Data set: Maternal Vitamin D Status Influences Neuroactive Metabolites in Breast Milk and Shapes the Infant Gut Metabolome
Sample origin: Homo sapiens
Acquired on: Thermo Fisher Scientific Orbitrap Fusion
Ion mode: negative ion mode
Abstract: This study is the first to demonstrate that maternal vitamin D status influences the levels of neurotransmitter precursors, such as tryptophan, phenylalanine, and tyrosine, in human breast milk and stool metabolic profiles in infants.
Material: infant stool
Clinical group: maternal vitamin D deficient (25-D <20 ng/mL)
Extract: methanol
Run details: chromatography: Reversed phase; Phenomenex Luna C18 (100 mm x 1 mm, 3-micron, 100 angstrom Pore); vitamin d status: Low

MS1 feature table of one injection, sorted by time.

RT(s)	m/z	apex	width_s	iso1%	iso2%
108	216.9392	1.1e5	15	-	-
108	194.1034	3.4e4	13	-	-
108	328.9162	2.6e4	14	-	-
108	202.0714	1.7e4	6	-	-
108	312.9425	1.6e4	13	-	-
108	200.9654	9.7e4	17	6	-
108	117.9286	5.6e4	3	-	-
108	358.8508	2.4e4	13	-	-
108	184.9160	2.3e4	16	-	-
108	456.8676	1.8e4	9	-	-
111	126.9439	2.4e4	17	-	-
111	110.9699	1.9e4	17	-	-
111	246.9785	2.8e4	9	-	-
112	243.0389	1.9e4	6	-	-
113	352.8532	2.9e4	8	-	-
113	207.9312	9.5e4	7	-	-
113	145.9308	9.0e4	17	3	-
113	117.9286	7.5e4	6	-	-
113	129.0557	7.4e4	16	-	-
113	146.9386	5.1e4	16	-	-
114	121.0294	3.4e4	26	-	-
114	322.8977	1.8e4	10	-	-
114	219.9550	1.6e4	7	-	-
114	231.8948	1.5e4	8	-	-
115	233.9707	2.7e4	5	-	-
115	173.0931	3.4e4	7	-	-
115	172.0227	2.2e4	7	-	-
115	248.9577	1.9e4	5	-	-
115	202.0126	1.6e4	6	-	-
116	145.0506	3.5e4	27	-	-
116	232.9628	1.6e4	5	-	-
116	202.0716	1.5e4	7	-	-
117	118.0509	5.2e4	3	-	-
117	124.0073	3.5e4	2	-	-
117	321.0149	2.3e4	5	-	-
118	174.0884	4.8e4	4	-	-
118	131.0825	3.5e4	4	-	-
118	239.0166	2.7e4	9	-	-
118	119.0349	9.5e4	2	-	-
118	323.9782	5.8e4	8	10	-
